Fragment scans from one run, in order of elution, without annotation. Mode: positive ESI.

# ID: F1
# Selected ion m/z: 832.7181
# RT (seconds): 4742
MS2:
[183.998, 100];
[185.090, 4];
[355.211, 9];
[356.310, 6];
[535.793, 6];
[561.598, 5];
[576.995, 8];
[692.025, 7];
[773.030, 6];
[773.720, 20];
[774.822, 11];
[789.740, 6];
[814.864, 12];
[815.954, 6]

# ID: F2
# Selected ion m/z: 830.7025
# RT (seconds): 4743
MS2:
[183.985, 100];
[446.418, 6];
[574.694, 10];
[596.536, 7];
[647.572, 5];
[689.755, 8];
[700.518, 6];
[741.106, 4];
[745.527, 5];
[771.575, 15];
[787.288, 5];
[794.824, 10];
[812.843, 28];
[813.837, 5]

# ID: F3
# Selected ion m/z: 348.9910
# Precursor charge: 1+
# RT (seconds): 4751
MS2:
[122.915, 10];
[195.119, 9];
[233.199, 9];
[263.254, 8];
[275.262, 8];
[289.221, 43];
[291.163, 34];
[307.152, 12];
[313.093, 11];
[314.341, 7];
[330.249, 6];
[331.283, 100];
[340.071, 8];
[340.770, 6]

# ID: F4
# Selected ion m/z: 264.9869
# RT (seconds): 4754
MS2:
[95.085, 4];
[97.101, 2];
[109.101, 3];
[135.117, 2];
[149.132, 2];
[221.992, 9];
[222.977, 100];
[223.978, 77];
[224.979, 25];
[247.242, 11];
[264.987, 77]

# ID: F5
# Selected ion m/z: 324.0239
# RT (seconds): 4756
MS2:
[222.976, 19];
[238.999, 2];
[264.003, 42];
[264.987, 100];
[265.990, 3]

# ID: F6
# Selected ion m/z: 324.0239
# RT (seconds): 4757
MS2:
[180.008, 22];
[225.263, 9];
[234.134, 9];
[239.108, 11];
[261.201, 12];
[264.175, 45];
[265.015, 30];
[266.061, 23];
[279.337, 10];
[281.910, 32];
[288.323, 16];
[305.254, 39];
[306.314, 100];
[307.230, 54]

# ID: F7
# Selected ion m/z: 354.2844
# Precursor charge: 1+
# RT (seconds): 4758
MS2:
[103.010, 100];
[175.030, 71];
[175.874, 3];
[193.122, 2];
[254.233, 2];
[267.036, 9];
[295.136, 5];
[296.184, 3];
[308.274, 4];
[319.358, 4];
[336.323, 18];
[337.313, 34]

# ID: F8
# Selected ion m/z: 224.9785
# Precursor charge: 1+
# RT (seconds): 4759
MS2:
[133.162, 5];
[139.186, 10];
[143.081, 6];
[153.174, 8];
[165.105, 23];
[168.119, 14];
[179.153, 14];
[181.131, 6];
[183.062, 31];
[184.153, 11];
[193.190, 5];
[197.151, 12];
[207.170, 100];
[208.186, 13]

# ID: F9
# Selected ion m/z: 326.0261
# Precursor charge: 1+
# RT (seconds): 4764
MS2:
[139.145, 9];
[220.211, 10];
[263.200, 10];
[266.071, 84];
[267.096, 47];
[268.232, 11];
[282.281, 11];
[284.328, 19];
[290.363, 13];
[294.292, 10];
[298.258, 11];
[307.329, 19];
[308.364, 100];
[309.275, 22]

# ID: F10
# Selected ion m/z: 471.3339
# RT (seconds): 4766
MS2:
[271.287, 46];
[329.294, 27];
[331.258, 20];
[339.164, 20];
[386.254, 24];
[387.176, 22];
[397.407, 21];
[411.323, 70];
[412.285, 30];
[413.294, 51];
[429.182, 32];
[452.840, 42];
[453.533, 100];
[454.454, 46]

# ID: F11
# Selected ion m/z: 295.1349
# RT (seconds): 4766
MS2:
[100.956, 18];
[109.066, 19];
[123.079, 28];
[138.000, 59];
[149.133, 31];
[162.000, 28];
[179.027, 100];
[179.959, 22];
[180.917, 56];
[207.099, 58];
[235.131, 32];
[237.107, 27];
[277.204, 48]

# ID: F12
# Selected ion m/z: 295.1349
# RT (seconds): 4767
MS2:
[123.062, 9];
[139.052, 9];
[151.191, 6];
[157.077, 10];
[159.131, 7];
[179.064, 12];
[193.182, 7];
[207.122, 9];
[235.248, 25];
[237.175, 7];
[249.204, 17];
[259.244, 15];
[277.306, 100];
[278.243, 9]

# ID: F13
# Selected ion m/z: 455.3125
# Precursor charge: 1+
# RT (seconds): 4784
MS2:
[139.028, 15];
[267.099, 22];
[311.265, 23];
[349.172, 12];
[365.022, 14];
[367.238, 32];
[369.976, 25];
[373.112, 12];
[395.388, 56];
[397.278, 15];
[413.286, 14];
[437.391, 100];
[438.319, 27];
[446.684, 11]

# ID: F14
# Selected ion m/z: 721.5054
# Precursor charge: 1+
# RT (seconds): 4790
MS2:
[183.988, 78];
[521.614, 26];
[559.459, 30];
[580.521, 24];
[597.558, 35];
[636.353, 31];
[661.340, 100];
[663.546, 29];
[677.678, 25];
[685.716, 30];
[686.933, 27];
[702.620, 26];
[703.711, 81];
[704.649, 77]

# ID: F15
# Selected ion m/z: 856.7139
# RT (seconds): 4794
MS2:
[183.994, 100];
[572.309, 7];
[573.588, 12];
[599.650, 8];
[600.660, 12];
[601.647, 5];
[769.366, 11];
[771.724, 8];
[796.900, 26];
[797.728, 38];
[798.730, 8];
[820.506, 6];
[838.712, 19];
[839.858, 10]

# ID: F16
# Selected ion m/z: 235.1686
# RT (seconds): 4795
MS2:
[95.104, 4];
[113.046, 9];
[137.113, 5];
[147.126, 6];
[156.927, 6];
[165.138, 8];
[175.154, 19];
[179.220, 13];
[189.951, 5];
[193.080, 100];
[194.109, 10];
[207.233, 14];
[217.228, 75];
[218.201, 13]

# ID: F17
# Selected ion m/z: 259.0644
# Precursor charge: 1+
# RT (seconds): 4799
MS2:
[103.017, 8];
[117.030, 9];
[121.046, 14];
[171.095, 8];
[174.117, 10];
[185.114, 11];
[195.187, 18];
[199.197, 32];
[202.252, 9];
[215.236, 9];
[217.086, 42];
[218.132, 8];
[241.154, 100];
[242.184, 11]

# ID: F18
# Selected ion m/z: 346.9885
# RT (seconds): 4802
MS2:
[123.096, 12];
[177.198, 18];
[217.164, 24];
[231.270, 9];
[241.088, 10];
[265.116, 21];
[273.700, 10];
[287.225, 45];
[289.106, 8];
[291.241, 23];
[301.273, 13];
[305.144, 82];
[319.327, 15];
[329.305, 100]

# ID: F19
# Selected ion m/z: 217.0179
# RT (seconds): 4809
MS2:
[59.059, 6];
[111.030, 3];
[128.930, 12];
[131.171, 9];
[135.157, 2];
[146.954, 8];
[155.080, 28];
[157.157, 100];
[158.096, 5];
[161.031, 4];
[171.082, 6];
[173.148, 39];
[189.133, 13];
[199.091, 52]

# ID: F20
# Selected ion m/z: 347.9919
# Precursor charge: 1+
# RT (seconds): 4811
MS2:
[109.149, 11];
[177.198, 9];
[195.090, 14];
[209.156, 9];
[221.166, 13];
[261.123, 7];
[267.039, 24];
[287.252, 10];
[289.166, 48];
[291.246, 31];
[321.289, 8];
[331.223, 100];
[332.332, 17];
[340.271, 16]

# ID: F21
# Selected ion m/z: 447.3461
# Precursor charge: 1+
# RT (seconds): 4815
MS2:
[83.078, 2];
[85.040, 24];
[99.004, 22];
[141.013, 95];
[148.927, 8];
[287.189, 2];
[289.055, 100];
[307.155, 37];
[429.419, 5];
[431.204, 4]

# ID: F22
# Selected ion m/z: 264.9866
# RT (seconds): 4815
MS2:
[95.085, 3];
[97.101, 3];
[109.101, 3];
[111.117, 2];
[121.101, 2];
[135.117, 2];
[149.133, 3];
[221.992, 8];
[222.977, 100];
[223.978, 76];
[224.979, 26];
[247.242, 11];
[264.987, 81]

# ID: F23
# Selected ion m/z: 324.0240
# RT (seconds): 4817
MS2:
[179.167, 11];
[180.119, 15];
[181.192, 21];
[211.133, 11];
[223.199, 10];
[239.082, 11];
[261.274, 13];
[264.009, 80];
[265.142, 46];
[266.152, 11];
[267.190, 11];
[289.230, 14];
[306.319, 100];
[307.224, 29]

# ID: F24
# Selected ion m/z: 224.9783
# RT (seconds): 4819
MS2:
[109.133, 6];
[124.088, 5];
[129.094, 5];
[137.117, 6];
[151.174, 13];
[165.112, 18];
[166.193, 5];
[167.090, 7];
[179.082, 7];
[183.081, 22];
[183.993, 5];
[189.201, 11];
[207.096, 100];
[208.096, 6]

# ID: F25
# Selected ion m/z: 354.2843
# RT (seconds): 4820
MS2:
[103.010, 100];
[175.056, 55];
[239.273, 5];
[267.060, 5];
[280.331, 4];
[285.047, 6];
[294.210, 9];
[296.059, 6];
[297.224, 2];
[308.296, 2];
[312.128, 2];
[319.266, 4];
[336.354, 28];
[337.285, 27]

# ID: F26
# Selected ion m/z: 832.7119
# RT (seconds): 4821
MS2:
[183.955, 100];
[184.977, 6];
[355.080, 13];
[503.183, 6];
[561.429, 6];
[700.676, 7];
[747.606, 12];
[772.608, 7];
[773.644, 10];
[774.467, 10];
[784.969, 5];
[790.864, 6];
[814.838, 26];
[815.872, 6]

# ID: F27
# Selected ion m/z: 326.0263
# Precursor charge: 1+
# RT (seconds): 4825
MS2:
[123.026, 7];
[151.053, 7];
[170.199, 7];
[238.224, 7];
[252.067, 10];
[265.999, 100];
[266.968, 32];
[268.052, 15];
[269.115, 7];
[284.215, 11];
[291.283, 9];
[307.372, 10];
[308.278, 64];
[309.291, 34]

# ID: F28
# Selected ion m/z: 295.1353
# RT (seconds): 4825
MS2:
[109.066, 21];
[137.108, 23];
[137.132, 20];
[138.001, 52];
[158.203, 20];
[162.001, 27];
[163.147, 25];
[178.975, 27];
[179.027, 100];
[207.099, 43];
[237.059, 31];
[277.135, 25];
[277.168, 25];
[277.211, 40]

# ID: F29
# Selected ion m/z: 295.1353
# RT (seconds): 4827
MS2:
[123.033, 6];
[158.959, 5];
[179.161, 6];
[205.201, 5];
[207.110, 5];
[219.227, 5];
[221.149, 9];
[235.047, 18];
[237.135, 23];
[239.138, 6];
[249.247, 7];
[253.168, 7];
[277.190, 100];
[278.259, 9]

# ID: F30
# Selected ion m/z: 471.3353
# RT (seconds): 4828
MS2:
[271.262, 34];
[329.330, 18];
[330.245, 16];
[331.313, 15];
[386.318, 31];
[387.303, 34];
[408.780, 14];
[411.255, 51];
[412.377, 20];
[413.275, 23];
[414.287, 19];
[453.485, 100];
[454.304, 39];
[455.390, 18]

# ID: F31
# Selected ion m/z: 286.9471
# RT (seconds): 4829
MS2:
[104.992, 100];
[129.147, 3];
[161.135, 3];
[177.067, 32];
[204.011, 3];
[204.953, 3];
[207.961, 3];
[208.816, 3];
[224.965, 5];
[236.953, 3];
[240.231, 3];
[254.024, 3]

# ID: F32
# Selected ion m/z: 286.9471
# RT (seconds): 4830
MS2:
[104.945, 100];
[139.088, 8];
[159.051, 7];
[177.148, 11];
[201.187, 14];
[205.080, 15];
[226.204, 21];
[227.088, 33];
[228.916, 10];
[241.295, 32];
[245.221, 12];
[269.209, 89];
[270.101, 15];
[271.004, 8]

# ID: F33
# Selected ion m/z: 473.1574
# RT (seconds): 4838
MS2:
[111.031, 5];
[116.845, 5];
[116.968, 6];
[190.775, 4];
[195.036, 46];
[237.083, 23];
[361.157, 32];
[385.232, 5];
[417.219, 100];
[458.007, 4];
[460.654, 5]

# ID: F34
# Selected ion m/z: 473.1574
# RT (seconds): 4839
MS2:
[194.961, 6];
[237.067, 49];
[311.210, 4];
[388.176, 6];
[391.241, 3];
[411.859, 4];
[413.263, 10];
[415.168, 7];
[417.304, 100];
[431.295, 3];
[436.653, 4];
[454.474, 6];
[455.424, 28];
[456.350, 7]

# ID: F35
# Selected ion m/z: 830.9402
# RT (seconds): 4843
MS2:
[184.073, 14];
[830.941, 100]

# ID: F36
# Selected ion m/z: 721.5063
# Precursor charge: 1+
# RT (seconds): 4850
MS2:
[184.043, 64];
[469.469, 22];
[580.612, 16];
[597.645, 23];
[615.642, 22];
[632.088, 35];
[636.819, 33];
[647.738, 42];
[661.600, 100];
[663.788, 40];
[685.823, 25];
[702.780, 33];
[703.794, 78];
[704.827, 20]

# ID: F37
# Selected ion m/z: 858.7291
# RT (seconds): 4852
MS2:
[184.006, 100];
[184.957, 3];
[594.677, 6];
[602.662, 3];
[773.455, 10];
[798.872, 6];
[799.957, 4];
[800.734, 2];
[831.468, 2];
[840.412, 4];
[841.211, 8];
[850.128, 6]

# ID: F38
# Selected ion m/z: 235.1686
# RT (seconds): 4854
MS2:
[122.981, 7];
[137.092, 9];
[151.038, 5];
[157.073, 6];
[173.034, 6];
[175.051, 10];
[177.158, 8];
[178.075, 7];
[189.161, 15];
[192.948, 100];
[207.121, 7];
[217.171, 40];
[218.203, 9];
[218.969, 5]

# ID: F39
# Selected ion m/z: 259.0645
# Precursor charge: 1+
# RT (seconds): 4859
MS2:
[145.107, 16];
[156.929, 19];
[171.099, 16];
[175.095, 15];
[177.009, 29];
[185.147, 17];
[199.179, 36];
[201.168, 10];
[213.167, 13];
[217.075, 44];
[231.176, 10];
[240.291, 12];
[241.228, 100];
[242.186, 25]

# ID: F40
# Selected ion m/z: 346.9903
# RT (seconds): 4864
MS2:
[109.118, 11];
[187.216, 18];
[195.164, 13];
[199.249, 27];
[231.121, 18];
[245.291, 14];
[259.289, 24];
[260.286, 10];
[287.141, 31];
[289.153, 80];
[302.354, 18];
[305.183, 54];
[329.354, 100];
[330.275, 25]

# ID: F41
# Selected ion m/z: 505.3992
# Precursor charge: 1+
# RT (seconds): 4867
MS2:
[420.178, 7];
[421.978, 7];
[423.397, 8];
[443.445, 9];
[445.491, 39];
[446.500, 6];
[447.380, 17];
[463.278, 7];
[469.519, 7];
[487.535, 100];
[488.438, 27];
[496.212, 8];
[496.941, 24];
[497.575, 10]

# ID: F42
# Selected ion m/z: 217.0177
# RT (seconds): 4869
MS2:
[89.085, 6];
[113.925, 13];
[121.053, 12];
[130.077, 11];
[147.095, 8];
[155.116, 52];
[157.070, 95];
[158.052, 14];
[173.049, 67];
[180.929, 8];
[183.148, 14];
[189.202, 22];
[199.061, 100];
[200.046, 47]

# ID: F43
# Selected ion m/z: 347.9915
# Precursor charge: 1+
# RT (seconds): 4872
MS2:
[123.104, 9];
[146.997, 8];
[219.250, 9];
[229.195, 10];
[261.063, 9];
[267.071, 19];
[289.143, 26];
[290.164, 10];
[291.149, 18];
[307.280, 14];
[308.983, 9];
[330.266, 12];
[331.329, 100];
[340.332, 15]

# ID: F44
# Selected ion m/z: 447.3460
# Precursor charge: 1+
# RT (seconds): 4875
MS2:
[82.998, 2];
[85.022, 22];
[99.072, 18];
[141.025, 84];
[148.897, 7];
[289.078, 100];
[307.146, 37];
[429.372, 6];
[431.102, 4]

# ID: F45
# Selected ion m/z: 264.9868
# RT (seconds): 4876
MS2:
[95.085, 3];
[97.101, 4];
[109.101, 2];
[111.116, 3];
[121.101, 2];
[135.117, 3];
[149.133, 3];
[221.993, 7];
[222.977, 100];
[223.978, 74];
[224.979, 27];
[247.242, 12];
[247.973, 3];
[264.987, 78]

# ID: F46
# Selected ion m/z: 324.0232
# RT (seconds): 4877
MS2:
[222.976, 17];
[239.000, 3];
[264.003, 41];
[264.987, 100];
[265.989, 3]

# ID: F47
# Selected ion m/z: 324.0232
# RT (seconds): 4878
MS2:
[164.101, 5];
[179.163, 6];
[180.017, 12];
[236.253, 5];
[239.251, 5];
[263.246, 7];
[264.230, 40];
[265.076, 20];
[266.118, 19];
[277.228, 5];
[288.261, 5];
[305.262, 22];
[306.220, 100];
[307.185, 26]

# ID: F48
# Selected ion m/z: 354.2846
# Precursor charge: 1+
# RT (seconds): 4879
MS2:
[102.995, 100];
[119.075, 2];
[175.072, 60];
[253.251, 4];
[267.276, 4];
[269.024, 2];
[285.058, 4];
[295.216, 2];
[296.152, 3];
[300.273, 2];
[312.276, 3];
[318.168, 4];
[336.274, 25];
[337.252, 35]

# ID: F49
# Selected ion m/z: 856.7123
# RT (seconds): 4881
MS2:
[183.929, 100];
[574.620, 9];
[599.544, 11];
[600.629, 22];
[602.651, 6];
[609.463, 6];
[755.736, 6];
[771.695, 6];
[796.834, 19];
[797.833, 34];
[798.613, 9];
[800.065, 6];
[838.840, 23];
[839.791, 15]

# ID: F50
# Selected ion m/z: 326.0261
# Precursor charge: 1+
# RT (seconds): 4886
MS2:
[99.138, 5];
[169.110, 7];
[238.290, 6];
[239.263, 7];
[251.200, 8];
[252.229, 5];
[265.191, 5];
[266.066, 100];
[267.050, 39];
[268.073, 7];
[284.235, 10];
[307.263, 12];
[308.233, 87];
[309.218, 33]

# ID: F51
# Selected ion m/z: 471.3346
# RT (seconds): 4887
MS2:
[270.261, 16];
[271.341, 19];
[325.128, 17];
[331.319, 16];
[339.315, 12];
[386.103, 30];
[387.210, 25];
[411.310, 57];
[413.219, 14];
[414.257, 14];
[429.327, 19];
[453.364, 100];
[454.341, 48];
[456.033, 12]

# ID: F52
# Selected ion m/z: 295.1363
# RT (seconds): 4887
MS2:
[102.911, 24];
[109.100, 39];
[137.095, 28];
[138.000, 33];
[178.972, 36];
[179.027, 100];
[180.916, 27];
[181.089, 20];
[207.098, 73];
[221.116, 44];
[224.979, 24];
[277.137, 42];
[277.202, 40];
[278.219, 25]

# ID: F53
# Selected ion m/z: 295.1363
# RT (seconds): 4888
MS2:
[123.108, 14];
[137.145, 14];
[177.173, 9];
[179.154, 24];
[197.252, 8];
[221.186, 18];
[235.242, 25];
[237.203, 23];
[238.262, 9];
[239.168, 10];
[253.195, 17];
[259.302, 9];
[277.272, 100];
[278.255, 17]

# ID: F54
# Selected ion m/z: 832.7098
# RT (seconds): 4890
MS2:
[183.966, 100];
[355.145, 9];
[535.656, 4];
[561.587, 10];
[577.166, 4];
[649.631, 4];
[747.524, 7];
[772.865, 8];
[773.818, 17];
[774.758, 6];
[789.701, 5];
[796.815, 6];
[814.750, 19];
[815.810, 10]

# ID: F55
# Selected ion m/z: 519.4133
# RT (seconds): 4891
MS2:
[415.395, 9];
[431.460, 8];
[434.259, 12];
[445.401, 11];
[457.458, 8];
[459.293, 29];
[460.148, 8];
[461.247, 20];
[463.379, 10];
[473.516, 9];
[475.481, 7];
[483.340, 8];
[501.443, 100];
[502.524, 13]

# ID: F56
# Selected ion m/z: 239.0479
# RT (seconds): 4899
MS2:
[88.999, 5];
[137.072, 7];
[139.111, 5];
[179.002, 100];
[180.098, 8];
[181.109, 13];
[182.202, 6];
[193.133, 8];
[195.194, 7];
[196.102, 20];
[197.035, 43];
[203.135, 5];
[221.168, 77];
[222.119, 18]

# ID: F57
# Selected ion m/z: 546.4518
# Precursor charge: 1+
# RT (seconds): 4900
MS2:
[142.098, 5];
[376.934, 5];
[384.396, 5];
[419.433, 5];
[447.411, 16];
[461.081, 8];
[462.030, 6];
[475.353, 5];
[486.445, 5];
[487.461, 9];
[488.334, 13];
[528.546, 41];
[529.472, 100];
[530.369, 6]

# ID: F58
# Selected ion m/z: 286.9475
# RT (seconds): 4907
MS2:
[104.992, 100];
[133.909, 2];
[168.989, 3];
[177.067, 28];
[188.795, 2];
[200.059, 3];
[204.958, 4];
[205.045, 4];
[207.217, 3];
[219.955, 2];
[222.872, 2];
[224.965, 6];
[227.087, 3];
[276.306, 2]

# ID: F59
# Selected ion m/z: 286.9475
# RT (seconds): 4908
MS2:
[104.960, 64];
[154.175, 13];
[173.103, 11];
[177.137, 16];
[181.176, 12];
[205.092, 33];
[227.157, 14];
[229.064, 14];
[231.228, 13];
[243.176, 13];
[245.219, 15];
[251.194, 12];
[269.301, 100];
[270.268, 45]

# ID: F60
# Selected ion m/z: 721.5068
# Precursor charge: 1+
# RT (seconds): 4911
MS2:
[184.085, 73];
[573.649, 25];
[575.299, 41];
[590.494, 24];
[636.771, 39];
[647.795, 40];
[661.486, 100];
[662.711, 34];
[663.631, 48];
[677.696, 24];
[685.740, 30];
[702.950, 60];
[703.791, 78];
[704.828, 80]

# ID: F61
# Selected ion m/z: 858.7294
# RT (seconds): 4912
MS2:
[183.986, 100];
[601.653, 5];
[717.880, 4];
[773.540, 5];
[796.937, 2];
[797.856, 3];
[799.351, 6];
[800.847, 3];
[801.833, 4];
[837.629, 2];
[840.831, 14];
[841.929, 4]

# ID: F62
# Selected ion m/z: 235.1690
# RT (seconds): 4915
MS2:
[57.049, 4];
[97.010, 3];
[121.081, 3];
[153.168, 4];
[171.182, 3];
[175.183, 13];
[175.957, 4];
[177.168, 16];
[189.165, 14];
[193.038, 100];
[200.206, 4];
[205.078, 8];
[207.170, 8];
[217.259, 43]

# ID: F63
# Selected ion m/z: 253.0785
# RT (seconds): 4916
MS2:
[122.997, 7];
[139.023, 7];
[150.810, 6];
[168.880, 11];
[175.159, 4];
[176.986, 4];
[178.898, 6];
[192.889, 66];
[195.106, 12];
[196.189, 18];
[210.933, 100];
[217.163, 9];
[235.116, 90];
[236.174, 7]

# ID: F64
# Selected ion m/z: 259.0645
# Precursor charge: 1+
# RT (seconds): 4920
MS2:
[125.058, 10];
[143.161, 10];
[147.025, 32];
[156.948, 59];
[174.112, 11];
[175.207, 31];
[175.874, 17];
[177.114, 36];
[199.133, 75];
[213.208, 16];
[217.182, 66];
[227.235, 18];
[241.205, 100];
[242.182, 28]

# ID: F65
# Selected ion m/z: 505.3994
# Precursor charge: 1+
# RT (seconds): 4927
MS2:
[391.314, 6];
[417.296, 6];
[420.329, 12];
[423.250, 8];
[431.413, 6];
[444.836, 7];
[447.281, 17];
[459.430, 10];
[461.844, 6];
[477.805, 8];
[487.507, 100];
[488.582, 32];
[496.678, 29];
[497.551, 7]

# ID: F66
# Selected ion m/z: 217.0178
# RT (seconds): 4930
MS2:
[114.952, 15];
[122.920, 4];
[143.034, 11];
[145.019, 18];
[147.154, 5];
[155.043, 28];
[156.085, 4];
[157.106, 100];
[157.970, 3];
[173.048, 74];
[175.021, 13];
[189.146, 11];
[198.206, 3];
[199.131, 95]

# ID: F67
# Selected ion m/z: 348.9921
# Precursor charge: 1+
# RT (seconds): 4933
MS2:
[125.083, 8];
[195.069, 15];
[263.097, 9];
[265.171, 8];
[267.078, 15];
[275.214, 10];
[287.310, 8];
[289.141, 34];
[291.091, 10];
[307.026, 10];
[313.341, 9];
[331.260, 100];
[332.107, 8];
[340.327, 14]

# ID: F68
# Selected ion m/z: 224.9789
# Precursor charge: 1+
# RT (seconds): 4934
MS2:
[108.975, 3];
[123.034, 3];
[133.156, 3];
[161.024, 4];
[165.069, 6];
[168.048, 13];
[177.082, 3];
[179.194, 10];
[182.874, 9];
[183.946, 10];
[189.114, 18];
[197.109, 8];
[207.107, 100];
[208.188, 14]

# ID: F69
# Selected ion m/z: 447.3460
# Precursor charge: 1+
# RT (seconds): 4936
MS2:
[85.045, 22];
[99.026, 19];
[141.051, 88];
[148.954, 7];
[287.904, 4];
[289.139, 100];
[307.185, 33];
[429.397, 6];
[431.245, 4]

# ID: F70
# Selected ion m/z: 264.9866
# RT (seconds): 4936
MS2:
[95.085, 3];
[97.101, 4];
[111.116, 2];
[123.117, 2];
[135.117, 3];
[221.993, 7];
[222.977, 100];
[223.978, 75];
[224.979, 25];
[247.242, 12];
[247.973, 2];
[264.987, 78]

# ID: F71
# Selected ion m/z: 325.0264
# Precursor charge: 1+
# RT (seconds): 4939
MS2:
[122.997, 7];
[181.076, 8];
[225.219, 6];
[237.121, 12];
[261.272, 7];
[263.132, 8];
[265.139, 39];
[266.029, 17];
[267.124, 22];
[279.327, 9];
[283.154, 14];
[289.127, 14];
[306.362, 11];
[307.274, 100]

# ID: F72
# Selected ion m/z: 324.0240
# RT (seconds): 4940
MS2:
[192.097, 7];
[239.229, 8];
[252.261, 11];
[264.225, 36];
[265.011, 48];
[266.212, 8];
[268.293, 7];
[279.291, 8];
[282.214, 10];
[288.298, 18];
[296.300, 8];
[305.685, 44];
[306.343, 100];
[307.266, 43]

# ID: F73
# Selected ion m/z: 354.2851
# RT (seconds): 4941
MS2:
[103.018, 100];
[175.112, 45];
[182.975, 3];
[267.183, 3];
[295.051, 4];
[336.364, 23];
[337.263, 39]

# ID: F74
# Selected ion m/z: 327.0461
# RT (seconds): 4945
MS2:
[98.984, 53];
[133.086, 9];
[137.058, 5];
[163.036, 6];
[174.992, 23];
[183.022, 9];
[197.080, 7];
[223.994, 39];
[224.979, 45];
[249.974, 24];
[266.007, 8];
[266.982, 65];
[267.005, 100];
[267.994, 18]

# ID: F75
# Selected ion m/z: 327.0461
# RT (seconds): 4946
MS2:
[133.052, 14];
[137.056, 16];
[174.959, 12];
[177.033, 15];
[197.046, 17];
[245.011, 15];
[251.039, 100];
[253.102, 22];
[267.007, 80];
[268.187, 9];
[269.140, 8];
[284.312, 9];
[309.195, 60];
[310.223, 14]

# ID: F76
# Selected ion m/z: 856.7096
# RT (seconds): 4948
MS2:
[183.897, 100];
[571.545, 8];
[573.504, 9];
[574.797, 16];
[578.738, 6];
[592.670, 7];
[599.513, 18];
[600.598, 18];
[769.500, 12];
[771.829, 5];
[796.487, 19];
[797.678, 52];
[799.619, 5];
[838.755, 29]

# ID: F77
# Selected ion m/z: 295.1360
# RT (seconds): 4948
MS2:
[99.044, 34];
[109.101, 47];
[138.001, 78];
[155.019, 31];
[178.973, 70];
[179.027, 100];
[179.148, 28];
[181.082, 43];
[207.099, 91];
[237.057, 32];
[237.108, 59];
[246.237, 36];
[277.139, 61];
[277.203, 41]

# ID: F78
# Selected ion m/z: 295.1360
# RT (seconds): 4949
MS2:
[123.055, 8];
[137.093, 11];
[157.032, 7];
[177.159, 6];
[179.092, 14];
[193.179, 5];
[235.278, 26];
[237.063, 20];
[249.299, 8];
[251.263, 7];
[253.111, 6];
[259.292, 6];
[277.234, 100];
[278.241, 13]

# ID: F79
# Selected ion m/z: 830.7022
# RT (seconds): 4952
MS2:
[184.041, 100];
[574.683, 11];
[578.688, 7];
[601.352, 7];
[602.909, 7];
[631.519, 7];
[689.774, 35];
[742.790, 8];
[768.855, 8];
[770.971, 18];
[771.632, 11];
[794.907, 8];
[812.916, 27];
[814.054, 15]

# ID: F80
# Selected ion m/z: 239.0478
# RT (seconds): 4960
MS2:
[116.968, 34];
[117.971, 12];
[138.000, 61];
[138.985, 4];
[162.000, 24];
[179.027, 88];
[180.010, 5];
[180.995, 42];
[182.154, 20];
[195.036, 7];
[196.039, 54];
[197.041, 100];
[221.202, 6];
[222.185, 10]

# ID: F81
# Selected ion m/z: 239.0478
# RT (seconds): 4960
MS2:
[124.100, 4];
[133.113, 17];
[164.142, 7];
[176.974, 4];
[178.995, 100];
[180.034, 5];
[181.192, 6];
[182.192, 15];
[193.140, 8];
[195.234, 7];
[196.087, 33];
[197.024, 61];
[221.150, 74];
[222.187, 12]

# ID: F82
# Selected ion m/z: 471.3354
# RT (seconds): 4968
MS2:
[271.332, 16];
[283.261, 14];
[329.281, 17];
[330.214, 21];
[353.309, 12];
[386.304, 37];
[387.188, 31];
[389.236, 16];
[411.267, 50];
[413.357, 30];
[414.291, 12];
[435.457, 13];
[453.424, 100];
[454.447, 37]

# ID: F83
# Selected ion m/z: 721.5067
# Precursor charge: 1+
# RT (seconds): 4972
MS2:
[183.948, 42];
[469.383, 37];
[597.770, 25];
[636.245, 18];
[637.222, 23];
[639.403, 20];
[645.740, 18];
[661.420, 90];
[664.560, 19];
[677.389, 18];
[679.723, 19];
[702.988, 59];
[703.793, 100];
[704.793, 22]

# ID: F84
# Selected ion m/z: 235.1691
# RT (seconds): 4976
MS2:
[149.145, 2];
[156.873, 4];
[175.228, 9];
[176.093, 3];
[177.200, 7];
[179.121, 9];
[189.195, 5];
[193.003, 100];
[193.994, 5];
[199.087, 8];
[217.225, 40];
[218.144, 15]

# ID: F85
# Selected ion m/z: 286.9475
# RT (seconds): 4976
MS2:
[104.992, 100];
[108.090, 2];
[135.931, 2];
[144.045, 2];
[160.977, 3];
[177.067, 29];
[204.954, 4];
[205.044, 4];
[222.969, 4];
[224.966, 4];
[235.177, 2];
[242.855, 2];
[254.852, 2];
[259.048, 3]

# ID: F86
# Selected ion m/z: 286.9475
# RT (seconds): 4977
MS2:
[104.967, 91];
[138.072, 17];
[177.145, 19];
[204.987, 33];
[227.184, 18];
[229.053, 20];
[243.979, 20];
[245.001, 36];
[251.199, 16];
[255.302, 16];
[259.311, 23];
[268.262, 30];
[269.213, 100];
[270.251, 19]

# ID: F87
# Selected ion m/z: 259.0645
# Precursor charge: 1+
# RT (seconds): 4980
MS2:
[156.098, 20];
[157.004, 13];
[177.110, 27];
[199.121, 39];
[201.208, 25];
[202.115, 14];
[215.171, 41];
[216.940, 100];
[218.001, 18];
[231.120, 29];
[240.268, 15];
[241.192, 63];
[242.278, 55];
[243.152, 14]

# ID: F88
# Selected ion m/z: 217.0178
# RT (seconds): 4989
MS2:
[111.038, 4];
[115.136, 8];
[117.092, 6];
[121.019, 5];
[129.089, 3];
[143.096, 5];
[155.183, 33];
[157.078, 100];
[159.053, 4];
[173.128, 55];
[174.155, 15];
[175.126, 17];
[199.192, 46];
[200.235, 5]

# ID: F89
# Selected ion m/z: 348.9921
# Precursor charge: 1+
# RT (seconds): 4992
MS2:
[123.043, 5];
[193.072, 7];
[195.109, 15];
[232.995, 17];
[261.098, 9];
[266.996, 15];
[287.254, 6];
[289.178, 14];
[291.132, 6];
[307.166, 6];
[313.386, 14];
[320.337, 7];
[331.278, 100];
[340.824, 11]

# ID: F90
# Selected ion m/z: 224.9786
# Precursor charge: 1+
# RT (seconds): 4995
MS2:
[134.953, 4];
[151.025, 7];
[165.073, 7];
[166.171, 4];
[167.046, 6];
[168.110, 4];
[169.060, 4];
[179.130, 33];
[182.094, 5];
[183.100, 18];
[183.927, 8];
[189.180, 12];
[207.166, 100];
[208.130, 8]

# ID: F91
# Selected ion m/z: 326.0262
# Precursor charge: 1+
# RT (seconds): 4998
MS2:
[171.099, 8];
[175.196, 9];
[180.123, 8];
[241.130, 9];
[252.222, 11];
[263.083, 10];
[266.058, 100];
[266.983, 45];
[282.201, 8];
[284.156, 10];
[290.269, 10];
[307.302, 23];
[308.286, 67];
[309.249, 55]

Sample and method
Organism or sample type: Homo sapiens
Mass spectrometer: LTQ Orbitrap Velos
Time: 12 hours
Treatment: MERS-CoV expressing RFP infection
Method: lipidomics, positive mode
Material: Calu-3 2B4 cells
Data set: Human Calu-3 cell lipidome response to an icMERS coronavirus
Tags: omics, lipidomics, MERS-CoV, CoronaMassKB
